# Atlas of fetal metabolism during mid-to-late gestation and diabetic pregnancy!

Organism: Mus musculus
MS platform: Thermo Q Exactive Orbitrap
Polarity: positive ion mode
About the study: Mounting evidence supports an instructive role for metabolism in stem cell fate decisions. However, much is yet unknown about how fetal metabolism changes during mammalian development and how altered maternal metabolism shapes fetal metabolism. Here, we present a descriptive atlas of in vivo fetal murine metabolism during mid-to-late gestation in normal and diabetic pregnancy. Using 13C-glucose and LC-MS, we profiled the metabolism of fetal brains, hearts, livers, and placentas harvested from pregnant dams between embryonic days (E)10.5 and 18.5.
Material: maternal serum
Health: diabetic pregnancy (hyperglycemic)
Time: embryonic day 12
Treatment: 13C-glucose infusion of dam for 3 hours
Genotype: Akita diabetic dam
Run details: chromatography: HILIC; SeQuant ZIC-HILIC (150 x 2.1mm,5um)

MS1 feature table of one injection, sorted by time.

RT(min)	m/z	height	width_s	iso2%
26.23	405.220	5.2e3	187	-
26.23	214.252	4.5e3	129	-
26.23	194.153	4.5e3	123	-
26.23	268.153	4.5e3	67	-
26.23	214.216	4.5e3	59	-
26.23	138.091	4.3e3	49	-
26.23	155.081	4.1e3	39	-
26.23	141.065	4.0e3	159	-
26.23	231.158	4.0e3	56	-
26.23	174.075	3.5e3	46	-
26.29	158.190	2.5e4	97	-
26.29	171.173	1.1e4	31	-
26.29	174.185	4.9e3	35	-
26.29	131.106	4.4e3	177	-
26.29	371.314	4.4e3	187	-
26.29	111.080	4.1e3	35	-
26.29	500.887	4.1e3	35	-
26.29	170.081	4.0e3	39	-
26.29	168.096	4.0e3	84	-
26.29	288.194	3.7e3	28	-
26.40	186.221	3.4e4	176	-
26.40	211.143	4.5e3	108	-
26.40	231.050	3.8e3	38	-
26.47	212.178	4.1e4	31	-
26.47	212.136	9.8e3	77	-
26.47	241.144	4.3e3	228	-
26.47	239.177	4.0e3	74	-
26.52	171.137	2.5e4	42	-
26.52	138.054	4.2e3	24	-
26.52	316.160	3.8e3	21	-
26.52	205.143	3.5e3	35	-
26.58	136.104	4.1e3	165	-
26.58	306.298	3.9e3	49	-
26.64	104.043	5.1e3	45	-
26.64	424.361	4.7e3	194	-
26.64	242.174	4.0e3	122	-
26.64	124.039	3.6e3	21	-
26.70	171.090	1.1e4	35	-
26.70	143.070	4.5e3	81	-
26.70	223.168	4.3e3	49	-
